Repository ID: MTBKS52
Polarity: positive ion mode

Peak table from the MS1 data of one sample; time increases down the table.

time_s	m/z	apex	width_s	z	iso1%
302	189.093	4.4e1	3	-	-
302	1331.312	4.4e1	3	-	-
302	1185.258	1.7e1	2	-	-
302	638.190	5.9e1	4	-	-
302	1330.291	5.9e1	3	-	-
302	493.139	5.7e1	3	-	-
302	1301.323	2.2e1	3	-	-
302	851.251	1.9e1	4	-	-
303	701.182	7.6e1	3	-	-
303	656.193	2.6e1	3	-	-
303	655.197	7.8e1	4	-	-
303	331.087	3.6e1	4	-	-
303	534.211	1.7e1	5	-	-
304	543.182	1.6e1	3	-	-
304	597.298	1.8e1	3	-	-
305	347.081	5.6e1	3	-	-
305	130.969	5.5e1	34	-	-
305	509.130	5.2e1	3	-	-
306	599.145	3.7e1	4	-	-
306	580.179	3.0e1	4	-	-
306	177.059	2.4e1	5	-	-
306	111.985	1.8e1	4	-	-
307	307.103	2.6e1	3	-	-
307	552.253	5.7e1	4	-	-
309	789.234	4.1e1	4	-	-
309	191.143	2.1e1	3	-	-
309	945.766	1.8e1	3	-	-
309	393.210	5.3e1	4	-	-
310	655.186	5.5e1	3	-	-
310	186.960	3.3e1	9	-	-
310	110.021	1.6e1	12	-	-
311	588.330	4.2e1	2	-	-
311	607.169	3.7e1	4	-	-
311	493.134	1.5e1	5	-	-
312	535.110	3.0e1	2	-	-
312	315.238	2.5e1	3	-	-
312	112.017	1.9e1	27	-	-
312	504.194	1.7e1	3	-	-
313	655.196	5.7e1	4	1	41
313	357.133	4.9e1	2	-	-
313	786.217	2.3e1	5	-	-
314	209.155	8.3e1	2	-	-
314	393.191	6.9e1	4	-	-
314	801.248	6.7e1	4	-	-
314	186.957	3.0e1	4	-	-
314	111.986	1.8e1	10	-	-
314	401.163	6.5e1	3	-	-
314	263.973	4.4e1	2	-	-
314	141.964	3.1e1	6	-	-
314	550.251	2.8e1	6	-	-
314	817.239	1.9e1	3	-	-
315	744.244	1.9e1	3	-	-
315	862.213	5.1e1	3	-	-
316	843.180	1.8e1	5	-	-
316	538.251	1.6e1	3	-	-
317	1351.348	5.2e1	3	-	-
317	593.058	2.3e1	5	-	-
317	831.179	2.2e1	3	-	-
317	636.056	1.8e1	5	-	-
317	588.083	8.4e1	4	-	-
318	1530.315	8.1e1	3	1	137
318	525.127	7.5e1	2	1	24
318	497.159	6.5e1	4	-	-
318	1477.401	6.1e1	3	-	-
318	1241.401	5.1e1	3	-	-
318	983.260	3.2e1	2	-	-
318	509.136	3.0e1	4	-	-
318	999.243	2.0e1	3	-	-
318	1023.235	1.8e1	5	-	-
318	1284.744	1.7e1	3	-	-
318	766.304	1.6e1	3	-	-
318	493.667	6.2e1	2	-	-
318	1017.257	4.7e1	3	-	-
318	415.158	4.2e1	3	-	-
318	495.537	3.5e1	4	-	-
318	1042.182	2.7e1	3	-	-
318	1250.328	2.6e1	3	-	-
319	522.252	8.1e1	5	-	-
319	469.043	2.3e1	4	-	-
319	592.061	4.9e1	2	-	-
319	925.240	4.2e1	3	-	-
319	565.171	3.8e1	4	-	-
319	546.053	2.0e1	5	-	-
319	1321.339	1.8e1	4	-	-
320	1008.196	6.2e1	3	-	-
320	1009.187	5.1e1	2	-	-
320	301.074	5.3e1	3	-	-
320	847.224	5.2e1	4	-	-
320	351.076	3.7e1	3	-	-
321	133.104	6.7e1	4	-	-
321	195.140	5.7e1	3	-	-
321	149.135	3.4e1	4	-	-
321	801.234	3.4e1	3	-	-
322	993.294	4.0e1	3	-	-
322	1043.843	3.0e1	4	-	-
322	209.158	2.6e1	2	-	-
322	1044.194	2.0e1	3	-	-
322	431.180	1.7e1	4	-	-
322	341.141	1.7e1	2	-	-
323	115.967	1.8e1	9	-	-
324	815.206	6.1e1	7	-	-
324	185.117	2.9e1	2	-	-
324	521.238	2.6e1	7	-	-
325	154.995	2.0e1	3	-	-
325	520.234	6.4e1	9	-	-
325	347.078	1.5e1	4	-	-
326	801.247	2.4e1	2	-	-
327	261.078	2.8e1	2	-	-
328	111.020	4.8e1	50	-	-
328	186.960	3.8e1	20	-	-
328	128.953	5.5e1	66	-	-
328	712.224	1.8e1	4	-	-
329	743.246	2.6e1	4	-	-
329	635.137	2.2e1	5	-	-
330	744.214	7.5e1	3	-	-
330	169.982	1.7e1	5	-	-
331	331.082	7.4e1	3	-	-
331	740.251	3.7e1	4	-	-
331	834.239	3.6e1	3	-	-
331	773.247	6.8e1	4	-	-
332	711.197	8.0e1	5	1	45
332	671.201	7.3e1	4	-	-
332	491.127	5.7e1	4	-	-
332	774.233	2.1e1	5	-	-
332	285.170	3.6e1	4	-	-
332	514.150	3.6e1	4	-	-
332	718.211	2.1e1	4	-	-
333	761.224	4.3e1	4	-	-
333	681.207	2.3e1	3	-	-
333	757.207	2.1e1	5	-	-
333	641.198	2.1e1	4	-	-
333	177.058	1.6e1	5	-	-
334	835.269	8.2e1	3	-	-
334	716.197	4.9e1	3	-	-
334	592.211	3.4e1	3	-	-
334	556.160	2.2e1	4	-	-
334	511.191	2.2e1	4	-	-
334	433.246	4.9e1	5	-	-
334	597.157	3.1e1	4	-	-
334	574.168	2.2e1	3	-	-
335	595.296	6.8e1	3	-	-
335	635.291	5.4e1	4	-	-
335	537.305	2.1e1	3	-	-
335	111.981	2.3e1	5	-	-
336	111.984	2.3e1	25	-	-
337	741.229	4.6e1	3	-	-
337	207.064	1.6e1	3	-	-
338	743.246	3.5e1	4	-	-
338	745.225	1.7e1	5	-	-
339	249.115	2.7e1	4	-	-
339	829.228	2.1e1	3	-	-
339	599.310	8.1e1	2	-	-
340	419.155	2.7e1	5	-	-
342	659.172	6.0e1	2	-	-
342	331.074	1.7e1	4	-	-
343	493.139	8.5e1	9	-	-
344	580.146	3.6e1	3	-	-
345	285.176	3.6e1	6	-	-
345	916.471	4.4e1	2	-	-
345	169.978	1.7e1	14	-	-
346	655.173	3.9e1	4	-	-
347	1124.344	1.6e1	3	-	-
348	635.289	4.3e1	4	-	-
348	666.218	3.5e1	2	-	-
348	451.255	3.4e1	2	-	-
348	1309.872	3.0e1	4	-	-
348	595.301	2.4e1	2	-	-
349	1211.230	2.5e1	4	-	-
349	1216.882	1.7e1	5	-	-
349	745.193	1.5e1	4	-	-
349	407.169	3.7e1	3	-	-
350	468.235	4.4e1	3	-	-
350	719.222	4.1e1	4	-	-
350	429.152	4.1e1	3	-	-
350	986.199	2.1e1	5	-	-
350	219.105	5.4e1	3	-	-
350	760.221	4.5e1	4	-	-
350	110.018	1.5e1	19	-	-
351	141.961	4.3e1	12	-	-
351	556.167	1.9e1	3	-	-
352	113.965	7.3e1	110	-	-
353	115.965	1.7e1	20	-	-
354	827.290	2.3e1	2	-	-
354	775.219	6.3e1	4	-	-
355	1310.439	2.7e1	4	-	-
356	358.148	5.2e1	4	-	-
356	341.142	3.9e1	4	-	-
356	1471.547	2.1e1	2	-	-
356	689.210	6.5e1	4	1	47
356	527.160	4.9e1	4	-	-
357	717.210	2.1e1	4	-	-
358	186.961	4.1e1	20	-	-
359	687.203	6.0e1	3	-	-
359	745.217	3.6e1	5	-	-
359	110.018	1.7e1	9	-	-
361	422.231	1.7e1	2	-	-
363	631.167	3.4e1	4	-	-
363	721.188	2.7e1	3	-	-
365	527.156	5.6e1	4	1	31
365	331.086	4.4e1	5	-	-
365	761.209	3.7e1	4	1	44
366	111.987	1.9e1	5	-	-
366	671.206	7.1e1	4	-	-
366	515.124	3.2e1	2	-	-
366	493.140	2.4e1	9	-	-
367	509.146	1.8e1	4	-	-
368	393.087	2.9e1	3	-	-
368	829.297	2.7e1	6	-	-
368	139.993	1.7e1	8	-	-
368	829.279	2.8e1	5	-	-
368	169.980	1.9e1	4	-	-
371	110.020	1.8e1	10	-	-
371	169.978	1.7e1	10	-	-
372	115.966	1.6e1	18	-	-
372	110.018	1.6e1	7	-	-
372	111.985	2.0e1	5	-	-
373	141.963	4.1e1	27	-	-
373	823.343	3.9e1	4	-	-
373	824.332	2.7e1	4	-	-
374	342.312	6.4e1	3	-	-
374	801.233	5.5e1	6	-	-
374	659.206	4.2e1	4	-	-
374	115.078	3.0e1	4	-	-
374	761.232	2.1e1	4	-	-
374	479.146	1.9e1	6	-	-
375	802.227	2.4e1	3	-	-
376	316.156	3.2e1	4	-	-
377	527.157	2.0e1	5	-	-
377	801.221	1.7e1	3	-	-
377	711.195	3.2e1	4	-	-
377	159.961	1.6e1	5	-	-
378	331.082	4.7e1	4	-	-
379	197.159	2.7e1	5	-	-
379	1123.311	1.7e1	3	-	-
379	179.144	5.9e1	3	-	-
380	481.321	8.4e1	4	1	23
380	161.133	4.4e1	3	-	-
380	257.234	3.6e1	2	-	-
380	683.366	4.5e1	4	-	-
380	283.243	2.2e1	3	-	-
381	714.293	3.6e1	4	1	53
381	847.252	2.0e1	4	1	81
382	457.114	3.5e1	4	-	-
382	154.992	2.5e1	10	-	-
383	442.267	2.2e1	4	-	-
383	169.984	1.6e1	11	-	-
384	778.240	8.0e1	4	1	47
384	556.164	6.8e1	4	-	-
384	798.272	5.4e1	4	-	-
384	281.229	5.1e1	4	-	-
384	605.302	3.4e1	4	-	-
385	255.212	4.9e1	4	-	-
385	832.156	3.5e1	4	-	-
385	811.293	3.3e1	3	-	-
385	806.705	2.7e1	3	-	-
385	871.187	2.1e1	3	-	-
385	659.132	2.0e1	3	-	-
385	745.197	1.8e1	4	-	-
385	818.210	2.4e1	4	-	-
385	834.169	1.6e1	2	-	-
386	195.137	2.3e1	3	-	-
387	141.964	4.2e1	8	-	-
387	925.285	1.8e1	5	-	-
388	729.212	6.4e1	3	-	-
388	669.189	1.9e1	3	-	-
388	166.092	1.8e1	3	-	-
389	405.122	4.7e1	3	-	-
389	730.216	2.0e1	5	-	-
389	847.238	1.7e1	5	-	-
392	846.466	1.7e1	5	-	-
393	186.961	4.5e1	12	-	-
393	699.200	2.9e1	4	-	-
393	154.990	1.9e1	4	-	-
393	509.151	1.8e1	2	-	-
395	675.218	1.6e1	3	-	-
395	139.988	2.1e1	18	-	-
395	159.964	1.8e1	4	-	-
397	315.234	5.3e1	4	-	-
397	549.313	8.0e1	5	-	-
397	769.371	4.4e1	5	-	-
397	801.292	4.2e1	4	-	-
397	535.290	1.9e1	4	-	-
398	567.322	5.0e1	4	-	-
398	800.298	4.6e1	5	-	-
402	128.953	6.2e1	71	-	-
402	111.985	2.6e1	25	-	-
405	557.169	4.3e1	3	-	-
405	843.234	4.3e1	5	1	36
405	803.255	2.6e1	4	-	-
405	115.966	2.2e1	27	-	-
405	838.290	2.8e1	4	-	-
405	839.267	1.9e1	3	-	-
408	285.173	4.1e1	3	-	-
409	111.987	2.2e1	8	-	-
410	186.960	4.7e1	21	-	-
411	100.509	1.6e1	23	-	-
412	141.960	3.7e1	11	-	-
412	169.977	2.3e1	10	-	-
414	130.968	6.9e1	106	-	-
416	139.989	1.7e1	12	-	-
419	271.067	3.4e1	4	-	-
419	156.971	1.9e1	7	-	-
420	616.303	1.9e1	4	-	-
420	631.155	3.5e1	3	-	-
420	809.234	1.8e1	4	-	-
421	557.175	7.2e1	6	-	-
421	821.243	1.6e1	5	-	-
422	285.168	1.7e1	4	-	-
422	171.995	1.5e1	4	-	-
423	154.991	2.8e1	8	-	-
423	169.981	1.9e1	7	-	-
424	333.093	8.1e1	5	-	-
424	426.028	2.9e1	3	-	-
424	428.034	2.0e1	4	-	-
425	601.328	2.0e1	4	-	-
425	726.071	1.9e1	3	-	-
425	234.026	1.7e1	5	-	-
426	330.076	5.3e1	4	-	-
426	549.141	7.1e1	4	-	-
428	365.141	6.9e1	5	-	-
429	374.297	3.9e1	6	-	-
429	386.152	2.9e1	3	-	-
429	382.158	2.6e1	5	-	-
429	696.403	2.5e1	4	-	-
429	594.290	5.5e1	5	-	-
429	387.157	4.6e1	5	1	24
429	267.072	4.1e1	4	-	-
429	682.219	3.9e1	3	-	-
429	374.291	3.8e1	4	-	-
429	719.372	3.6e1	3	-	-
429	107.086	3.4e1	5	-	-
429	229.202	1.6e1	4	-	-
429	125.101	1.6e1	5	-	-
430	307.088	7.3e1	5	1	25
430	133.102	5.8e1	4	-	-
430	135.117	5.1e1	5	-	-
430	360.276	4.6e1	5	-	-
430	267.068	4.1e1	6	-	-
430	1038.602	3.7e1	3	-	-
430	732.349	3.4e1	5	-	-
430	469.335	3.3e1	2	-	-
430	1103.503	2.5e1	3	1	84
430	523.360	2.4e1	3	-	-
430	223.139	1.7e1	4	-	-
430	159.120	7.9e1	5	-	-
430	1091.516	7.4e1	3	1	89
430	346.264	7.3e1	5	-	-
430	706.374	6.3e1	4	1	45
430	692.356	4.9e1	4	1	70
430	424.162	4.3e1	4	1	31
430	171.106	3.6e1	4	-	-
430	775.297	3.4e1	4	-	-
430	179.147	2.5e1	3	-	-
430	567.400	2.1e1	4	-	-
431	167.146	3.7e1	5	-	-
431	362.140	2.5e1	5	-	-
431	764.289	2.0e1	5	-	-
431	557.167	8.2e1	5	1	28
434	297.225	6.0e1	4	-	-
434	598.333	1.8e1	4	-	-
434	115.967	1.6e1	4	-	-
434	661.296	3.3e1	3	-	-
436	241.885	1.6e1	5	-	-
437	145.937	1.7e1	4	-	-
437	171.999	1.5e1	5	-	-
438	549.140	4.6e1	4	-	-
439	128.954	5.7e1	24	-	-
442	186.957	4.5e1	4	-	-
442	169.981	1.9e1	11	-	-
442	139.993	1.8e1	7	-	-
443	110.018	2.3e1	22	-	-
443	226.183	2.5e1	3	-	-
443	396.225	2.5e1	3	-	-
443	115.969	1.7e1	10	-	-
443	127.038	1.6e1	2	-	-
444	473.142	3.3e1	4	-	-
444	171.994	1.7e1	7	-	-
445	401.181	6.6e1	5	-	-
445	432.107	2.4e1	3	-	-
445	433.118	1.7e1	3	-	-
446	112.958	1.6e1	9	-	-
447	111.985	3.0e1	6	-	-
448	110.021	1.9e1	5	-	-
449	169.979	2.2e1	3	-	-
449	154.992	2.0e1	9	-	-
451	238.064	3.7e1	3	-	-
451	555.149	2.4e1	3	-	-
452	323.085	8.1e1	4	-	-
452	251.126	2.9e1	5	-	-
452	111.989	2.5e1	6	-	-
452	147.118	8.0e1	5	-	-
452	211.139	2.9e1	4	-	-
453	525.149	2.0e1	4	-	-
455	1044.644	5.5e1	4	-	-
455	426.178	4.8e1	6	-	-
455	736.394	3.5e1	5	-	-
455	376.308	2.8e1	7	-	-
455	817.347	2.0e1	4	-	-
455	1009.463	1.6e1	3	-	-
455	1096.558	1.6e1	4	-	-
